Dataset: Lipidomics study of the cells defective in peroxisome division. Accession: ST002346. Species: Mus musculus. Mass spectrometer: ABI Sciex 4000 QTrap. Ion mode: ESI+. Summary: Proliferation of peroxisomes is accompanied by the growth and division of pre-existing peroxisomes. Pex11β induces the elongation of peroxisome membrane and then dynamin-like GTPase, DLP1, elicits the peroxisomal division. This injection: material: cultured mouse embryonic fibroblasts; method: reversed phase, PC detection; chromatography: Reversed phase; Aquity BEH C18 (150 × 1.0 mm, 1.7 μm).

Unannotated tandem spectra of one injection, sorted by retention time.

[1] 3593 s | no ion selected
m/z 420.1 0.182 | 592.6 0.182 | 604.8 0.182 | 646.9 0.182 | 732.1 0.182 | 734.7 0.182 | 747.1 0.273 | 760.7 0.182 | 760.9 0.182 | 774.9 0.273 | 776.3 0.182 | 777.0 0.182 | 777.0 0.273 | 786.8 0.182 | 789.0 0.182 | 789.5 0.182 | 802.2 0.273 | 802.7 1.000 | 802.9 0.727 | 803.1 0.455 | 803.9 0.636 | 804.5 0.273 | 804.7 0.273 | 827.4 0.273 | 828.3 0.636 | 828.6 0.364 | 828.9 0.364 | 855.1 0.273.

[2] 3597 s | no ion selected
m/z 558.8 0.167 | 576.6 0.167 | 604.6 0.167 | 605.9 0.167 | 618.6 0.167 | 721.0 0.167 | 776.6 0.250 | 777.0 0.500 | 777.6 0.250 | 790.4 0.250 | 802.2 0.250 | 802.3 0.417 | 802.7 1.000 | 802.9 0.917 | 803.3 0.333 | 803.6 0.417 | 803.8 0.333 | 804.0 0.250 | 804.1 0.333 | 805.2 0.417 | 814.3 0.333 | 827.9 0.333 | 828.6 0.417 | 828.9 0.333 | 829.1 0.583 | 829.6 0.250 | 829.9 0.500 | 830.2 0.250.

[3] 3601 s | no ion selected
m/z 401.3 0.167 | 523.0 0.167 | 776.1 0.167 | 776.5 0.417 | 776.9 0.167 | 777.1 0.167 | 777.7 0.167 | 778.2 0.167 | 789.4 0.250 | 802.1 0.417 | 802.4 0.250 | 802.7 1.000 | 803.0 0.833 | 803.3 0.667 | 803.8 0.583 | 804.0 0.333 | 827.8 0.250 | 828.2 0.333 | 828.5 0.583 | 828.7 1.000 | 829.0 0.500 | 829.3 0.250 | 829.6 0.583 | 829.8 0.417 | 830.1 0.333 | 830.9 0.250 | 854.5 0.417 | 855.1 0.250.

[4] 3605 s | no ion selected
m/z 516.1 0.125 | 746.0 0.125 | 763.5 0.125 | 776.2 0.188 | 776.4 0.375 | 776.7 0.188 | 777.0 0.312 | 777.2 0.125 | 777.5 0.188 | 801.4 0.438 | 801.8 0.250 | 802.2 0.188 | 802.4 0.250 | 802.6 0.375 | 803.0 0.500 | 803.1 1.000 | 803.7 0.188 | 803.9 0.312 | 804.1 0.250 | 804.5 0.188 | 815.7 0.250 | 828.5 0.375 | 828.9 0.438 | 829.3 0.312 | 829.7 0.188 | 830.0 0.250 | 852.6 0.188 | 1164.5 0.188.

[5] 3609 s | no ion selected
m/z 415.0 0.143 | 517.4 0.143 | 776.4 0.714 | 777.0 0.357 | 777.3 0.286 | 777.6 0.428 | 777.8 0.428 | 778.0 0.214 | 789.0 0.214 | 790.0 0.214 | 801.2 0.214 | 801.8 0.357 | 802.1 0.643 | 802.6 1.000 | 802.8 1.000 | 803.3 0.357 | 803.6 0.214 | 804.0 0.571 | 814.8 0.214 | 815.2 0.214 | 823.0 0.286 | 827.7 0.214 | 828.2 0.214 | 828.5 0.357 | 828.7 0.357 | 829.0 0.571 | 829.8 0.428 | 830.2 0.286.

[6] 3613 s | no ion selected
m/z 428.5 0.200 | 586.9 0.200 | 592.8 0.200 | 593.5 0.200 | 772.0 0.300 | 776.4 0.500 | 776.8 1.000 | 777.0 1.000 | 777.8 0.400 | 778.7 0.300 | 801.7 0.700 | 801.9 0.600 | 802.2 0.700 | 802.4 0.800 | 802.6 0.800 | 802.9 0.800 | 803.2 0.800 | 803.6 0.800 | 803.7 0.800 | 804.0 0.500 | 804.6 0.500 | 813.6 0.300 | 828.6 0.500 | 828.9 0.600 | 829.2 0.400 | 829.8 0.300 | 830.2 0.300 | 854.1 0.300.

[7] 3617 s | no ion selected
m/z 442.8 0.250 | 494.4 0.167 | 592.9 0.167 | 728.6 0.167 | 776.6 0.417 | 776.8 0.500 | 777.2 0.333 | 777.4 0.333 | 777.9 0.250 | 778.4 0.250 | 778.6 0.417 | 801.5 0.667 | 801.9 0.333 | 802.2 0.667 | 802.6 0.500 | 802.9 1.000 | 803.1 0.917 | 803.3 0.667 | 803.5 0.417 | 803.9 0.750 | 813.9 0.250 | 822.6 0.250 | 828.5 0.417 | 828.7 0.333 | 829.2 0.583 | 854.7 0.250 | 921.1 0.250 | 1062.9 0.250.

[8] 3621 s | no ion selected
m/z 573.8 0.167 | 592.6 0.167 | 604.5 0.167 | 776.5 0.500 | 776.7 0.583 | 777.0 0.750 | 777.8 0.583 | 801.6 0.417 | 801.9 0.583 | 802.1 0.500 | 802.3 0.333 | 802.6 0.667 | 802.9 1.000 | 803.2 0.667 | 803.8 0.333 | 803.9 0.417 | 804.2 0.417 | 804.8 0.333 | 805.0 0.250 | 824.0 0.250 | 828.0 0.250 | 828.6 0.417 | 829.0 0.250 | 829.2 0.250 | 829.8 0.417 | 830.2 0.250 | 830.3 0.333 | 850.4 0.250.

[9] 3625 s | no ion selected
m/z 550.8 0.154 | 572.4 0.154 | 606.0 0.154 | 775.7 0.231 | 776.7 0.615 | 776.9 0.539 | 777.1 0.308 | 777.3 0.231 | 777.7 0.385 | 778.0 0.385 | 801.6 0.308 | 802.0 0.769 | 802.3 1.000 | 802.6 0.846 | 802.8 0.846 | 803.0 0.923 | 803.2 0.385 | 803.5 0.308 | 803.7 0.461 | 803.9 0.692 | 815.4 0.231 | 823.3 0.231 | 828.1 0.231 | 828.5 0.385 | 828.8 0.539 | 829.1 0.231 | 829.3 0.308 | 993.8 0.231.

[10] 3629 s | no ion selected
m/z 605.5 0.231 | 776.2 0.308 | 776.5 0.385 | 776.9 0.539 | 777.2 0.461 | 777.4 0.308 | 777.6 0.461 | 790.1 0.231 | 801.3 0.231 | 801.7 0.385 | 802.1 0.308 | 802.5 0.769 | 802.7 0.692 | 802.9 1.000 | 803.3 0.461 | 803.5 0.461 | 803.8 0.308 | 804.1 0.231 | 804.4 0.308 | 815.3 0.308 | 822.8 0.231 | 823.0 0.385 | 827.9 0.308 | 828.5 0.231 | 828.6 0.461 | 828.9 0.615 | 829.3 0.308 | 829.7 0.385.

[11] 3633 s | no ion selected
m/z 507.1 0.182 | 592.9 0.273 | 605.1 0.182 | 650.6 0.182 | 731.1 0.182 | 731.3 0.182 | 776.4 0.727 | 776.6 1.000 | 777.0 0.818 | 777.6 0.273 | 778.0 0.273 | 778.5 0.273 | 801.4 0.364 | 801.8 0.636 | 802.1 0.545 | 802.2 0.545 | 802.6 0.545 | 802.9 0.727 | 803.1 0.545 | 803.3 0.364 | 803.5 0.364 | 803.7 0.364 | 804.0 0.273 | 804.1 0.455 | 804.5 0.273 | 813.5 0.364 | 828.4 0.364 | 828.8 0.364.

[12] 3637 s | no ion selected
m/z 480.0 0.222 | 670.9 0.222 | 776.1 0.333 | 776.5 0.889 | 776.7 0.778 | 777.0 0.556 | 777.2 0.222 | 777.4 0.333 | 777.9 0.333 | 778.6 0.222 | 778.9 0.222 | 779.2 0.222 | 787.1 0.222 | 800.8 0.444 | 801.6 0.556 | 801.9 0.556 | 802.2 0.667 | 802.6 0.778 | 803.0 1.000 | 803.6 0.333 | 803.9 0.444 | 804.5 0.333 | 822.7 0.333 | 823.8 0.444 | 824.1 0.333 | 828.5 0.333 | 829.1 0.444 | 829.8 0.444.

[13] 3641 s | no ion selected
m/z 592.5 0.133 | 593.2 0.133 | 604.8 0.133 | 607.0 0.133 | 734.3 0.133 | 775.8 0.200 | 776.3 0.267 | 776.5 0.200 | 776.8 0.267 | 777.1 0.467 | 777.7 0.533 | 777.9 0.333 | 801.7 0.400 | 802.2 0.533 | 802.5 0.533 | 802.7 0.467 | 802.9 1.000 | 803.1 0.467 | 803.5 0.333 | 803.9 0.267 | 814.1 0.200 | 827.9 0.200 | 828.2 0.200 | 828.4 0.200 | 828.6 0.200 | 828.9 0.200 | 829.1 0.400 | 855.2 0.200.

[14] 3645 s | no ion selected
m/z 406.1 0.200 | 412.2 0.200 | 466.2 0.200 | 563.8 0.200 | 592.8 0.300 | 593.1 0.200 | 747.9 0.200 | 751.0 0.200 | 774.7 0.200 | 776.3 0.200 | 776.8 0.700 | 777.0 0.200 | 777.5 0.200 | 777.8 0.200 | 778.2 0.200 | 801.4 0.300 | 801.8 0.300 | 802.0 0.500 | 802.3 0.500 | 802.6 0.600 | 802.8 1.000 | 803.1 0.600 | 803.7 0.200 | 803.8 0.300 | 822.8 0.300 | 823.1 0.300 | 829.0 0.300 | 831.0 0.300.

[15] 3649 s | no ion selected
m/z 485.8 0.400 | 496.9 0.400 | 592.7 0.600 | 593.0 0.400 | 604.6 0.400 | 605.0 0.400 | 714.0 0.400 | 749.3 0.400 | 762.4 0.400 | 776.1 0.600 | 776.6 0.600 | 776.8 0.800 | 777.0 1.000 | 777.8 0.600 | 801.6 1.000 | 802.0 0.800 | 802.3 1.000 | 802.5 1.000 | 802.8 0.800 | 803.1 0.800 | 803.4 0.600 | 803.7 0.600 | 804.1 0.800 | 819.3 0.600 | 819.9 0.600 | 828.9 0.800 | 829.5 0.600 | 829.7 0.800.

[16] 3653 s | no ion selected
m/z 431.8 0.250 | 438.2 0.250 | 472.1 0.250 | 592.2 0.250 | 604.4 0.375 | 721.5 0.250 | 747.3 0.250 | 748.7 0.625 | 760.9 0.250 | 776.7 0.375 | 776.7 0.500 | 777.0 0.375 | 777.2 0.500 | 777.5 0.500 | 801.8 0.625 | 801.9 0.375 | 802.3 0.500 | 802.6 0.875 | 802.9 1.000 | 803.2 0.375 | 803.3 0.875 | 804.0 0.375 | 828.3 0.375 | 829.0 0.625 | 829.6 0.375 | 830.1 0.375 | 831.2 0.375 | 870.7 0.500.

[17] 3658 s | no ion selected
m/z 413.5 0.375 | 514.8 0.250 | 593.7 0.250 | 604.7 0.250 | 605.7 0.250 | 613.8 0.250 | 731.2 0.250 | 746.4 0.250 | 776.4 0.375 | 776.7 1.000 | 777.1 0.500 | 777.5 0.250 | 777.7 0.250 | 778.0 0.250 | 779.0 0.250 | 789.7 0.250 | 790.2 0.250 | 801.7 0.250 | 802.1 0.500 | 802.7 1.000 | 803.0 0.500 | 803.2 0.500 | 803.9 0.375 | 804.9 0.375 | 828.9 0.375 | 829.2 0.375 | 871.0 0.375 | 871.8 0.375.

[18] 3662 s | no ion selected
m/z 605.0 0.222 | 648.2 0.222 | 675.0 0.222 | 690.6 0.222 | 758.7 0.222 | 776.4 0.222 | 776.6 0.222 | 776.8 0.556 | 801.5 0.222 | 801.7 0.333 | 802.1 1.000 | 802.4 0.444 | 802.8 0.444 | 803.1 0.889 | 803.3 0.222 | 803.7 0.222 | 803.8 0.444 | 813.4 0.333 | 822.6 0.222 | 823.7 0.222 | 828.6 0.222 | 829.0 0.444 | 831.0 0.222 | 844.1 0.222 | 844.6 0.222 | 846.7 0.444 | 871.0 0.556 | 871.7 0.556.

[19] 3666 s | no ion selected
m/z 404.7 0.400 | 567.9 0.400 | 593.9 0.400 | 604.8 0.400 | 699.3 0.400 | 759.0 0.400 | 760.4 0.400 | 777.0 0.800 | 777.3 0.400 | 777.9 0.400 | 786.3 0.400 | 787.5 0.600 | 801.6 0.600 | 802.5 0.800 | 802.9 1.000 | 803.2 0.800 | 803.6 0.400 | 804.0 0.400 | 815.5 0.400 | 829.1 0.600 | 829.8 0.600 | 844.9 0.800 | 845.3 0.600 | 871.1 0.800 | 871.4 0.600 | 872.0 0.600 | 897.1 0.600 | 923.0 0.600.

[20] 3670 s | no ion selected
m/z 405.7 0.333 | 571.4 0.333 | 593.1 0.333 | 593.5 0.333 | 604.2 0.333 | 629.0 0.333 | 662.3 0.333 | 677.5 0.333 | 773.1 0.333 | 776.1 0.333 | 777.0 0.333 | 777.7 0.333 | 798.3 0.333 | 802.0 0.667 | 802.3 0.333 | 802.8 0.667 | 803.0 0.667 | 803.3 0.333 | 804.0 0.500 | 804.9 0.333 | 813.8 0.333 | 822.9 0.500 | 828.9 0.500 | 844.6 1.000 | 844.8 0.500 | 844.9 0.833 | 871.2 0.500 | 871.7 0.500.

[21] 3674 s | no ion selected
m/z 430.6 0.400 | 585.9 0.400 | 592.0 0.400 | 592.8 0.600 | 604.3 0.400 | 604.7 0.400 | 733.7 0.400 | 756.7 0.400 | 776.8 0.600 | 788.8 0.600 | 789.5 0.400 | 801.8 0.600 | 802.5 1.000 | 802.7 0.800 | 803.0 0.600 | 803.2 0.400 | 803.6 0.400 | 803.8 0.400 | 829.0 0.600 | 844.6 0.800 | 844.8 0.600 | 845.0 0.600 | 845.5 0.800 | 855.0 0.600 | 870.7 0.600 | 870.9 0.600 | 872.1 0.600 | 925.4 0.600.

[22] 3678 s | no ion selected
m/z 592.8 0.250 | 604.7 0.250 | 674.4 0.250 | 680.0 0.250 | 747.2 0.250 | 776.4 0.250 | 776.9 0.250 | 786.9 0.250 | 788.9 0.250 | 802.4 0.250 | 802.6 0.250 | 802.9 0.500 | 803.5 0.250 | 803.9 0.375 | 804.2 0.375 | 814.4 0.250 | 828.7 0.375 | 829.0 0.500 | 830.4 0.250 | 844.8 0.625 | 846.1 0.625 | 855.0 0.375 | 870.9 1.000 | 871.1 0.375 | 871.3 0.375 | 871.6 0.375 | 871.8 0.500 | 873.6 0.375.

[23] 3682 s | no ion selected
m/z 499.6 0.250 | 571.1 0.250 | 592.6 0.250 | 604.5 0.250 | 605.0 0.250 | 694.1 0.250 | 732.5 0.250 | 760.7 0.375 | 775.9 0.250 | 776.5 0.250 | 776.9 0.500 | 788.0 0.375 | 802.9 0.500 | 803.6 0.375 | 828.0 0.375 | 844.6 0.875 | 845.0 0.375 | 845.4 0.500 | 845.8 0.500 | 846.2 0.375 | 870.7 0.500 | 871.0 0.875 | 871.4 0.375 | 871.7 1.000 | 871.9 0.500 | 872.1 0.500 | 984.3 0.375 | 1048.9 0.375.

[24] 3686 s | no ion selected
m/z 437.8 0.250 | 521.2 0.250 | 593.1 0.250 | 749.0 0.250 | 776.4 0.250 | 778.0 0.375 | 778.4 0.250 | 788.7 0.250 | 802.1 0.375 | 802.3 0.250 | 802.5 0.250 | 802.9 0.250 | 803.5 0.250 | 817.7 0.375 | 829.0 0.500 | 844.2 0.375 | 844.5 0.750 | 844.7 0.625 | 844.9 0.500 | 845.1 0.500 | 845.2 1.000 | 845.8 0.625 | 846.2 0.375 | 870.8 0.750 | 871.0 0.500 | 871.2 0.375 | 871.5 0.375 | 871.8 0.500.

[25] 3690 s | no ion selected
m/z 414.4 0.286 | 416.0 0.286 | 433.3 0.286 | 531.8 0.286 | 605.8 0.286 | 620.6 0.286 | 734.6 0.428 | 745.7 0.286 | 776.4 0.286 | 776.7 0.286 | 777.0 0.286 | 777.4 0.286 | 777.7 0.428 | 801.6 0.286 | 844.7 1.000 | 844.9 0.714 | 845.2 0.571 | 845.8 0.571 | 846.2 0.428 | 846.8 0.428 | 870.8 1.000 | 871.1 0.857 | 871.4 1.000 | 871.6 0.714 | 871.9 0.428 | 896.9 0.428 | 922.0 0.428 | 943.5 0.428.

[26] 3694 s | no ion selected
m/z 534.9 0.222 | 592.4 0.222 | 604.8 0.333 | 605.3 0.333 | 720.4 0.222 | 751.9 0.222 | 759.4 0.222 | 777.0 0.222 | 787.7 0.222 | 802.5 0.222 | 802.9 0.222 | 814.1 0.333 | 818.6 0.444 | 844.4 0.444 | 844.6 0.444 | 844.8 0.667 | 845.1 0.889 | 845.3 0.667 | 847.0 0.333 | 870.3 0.444 | 870.5 0.444 | 870.7 0.556 | 871.0 1.000 | 871.4 0.556 | 872.1 0.444 | 894.5 0.333 | 895.0 0.333 | 1038.1 0.333.

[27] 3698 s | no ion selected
m/z 408.4 0.222 | 440.2 0.222 | 573.5 0.222 | 604.6 0.333 | 605.5 0.222 | 760.7 0.222 | 776.5 0.222 | 781.1 0.222 | 794.3 0.222 | 802.5 0.222 | 803.2 0.222 | 814.9 0.222 | 818.5 0.222 | 819.0 0.222 | 844.7 0.889 | 845.0 1.000 | 845.2 0.667 | 846.2 0.444 | 846.4 0.333 | 847.1 0.556 | 870.4 0.333 | 870.8 0.778 | 871.0 0.667 | 871.3 0.667 | 871.5 0.556 | 871.9 0.444 | 895.0 0.333 | 1085.3 0.333.

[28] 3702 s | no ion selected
m/z 422.6 0.428 | 448.0 0.286 | 472.8 0.428 | 604.5 0.286 | 604.7 0.286 | 703.3 0.571 | 734.5 0.286 | 776.7 0.286 | 776.9 0.428 | 779.5 0.286 | 788.4 0.286 | 803.6 0.571 | 814.8 0.428 | 820.2 0.428 | 844.3 0.428 | 844.8 0.857 | 845.0 0.714 | 845.6 0.428 | 845.9 1.000 | 846.2 0.428 | 846.6 0.428 | 870.5 0.571 | 870.8 0.571 | 871.2 0.714 | 871.5 0.571 | 871.8 0.571 | 872.0 0.428 | 872.2 0.571.

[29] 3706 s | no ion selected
m/z 592.2 0.250 | 606.8 0.250 | 619.8 0.250 | 655.8 0.250 | 772.7 0.250 | 777.2 0.250 | 777.4 0.250 | 777.7 0.250 | 801.7 0.250 | 801.9 0.250 | 802.3 0.375 | 813.7 0.375 | 814.8 0.250 | 818.0 0.250 | 818.3 0.250 | 818.5 0.375 | 844.1 0.500 | 844.6 1.000 | 845.0 0.750 | 845.3 0.750 | 845.8 1.000 | 846.0 0.625 | 846.3 0.375 | 870.3 0.375 | 870.8 0.750 | 871.5 0.625 | 871.8 0.375 | 897.0 0.375.

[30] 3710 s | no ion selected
m/z 592.6 0.286 | 698.4 0.286 | 731.5 0.286 | 776.7 0.286 | 802.2 0.428 | 803.7 0.286 | 818.8 0.857 | 819.2 0.286 | 827.9 0.286 | 828.2 0.286 | 828.6 0.286 | 844.2 0.286 | 844.4 0.571 | 844.7 1.000 | 845.0 0.428 | 845.2 0.857 | 845.7 0.714 | 846.1 0.428 | 846.6 0.286 | 846.9 0.286 | 847.7 0.286 | 855.8 0.286 | 870.8 0.714 | 871.1 0.571 | 871.6 0.428 | 894.8 0.571 | 896.5 0.428 | 923.0 0.428.
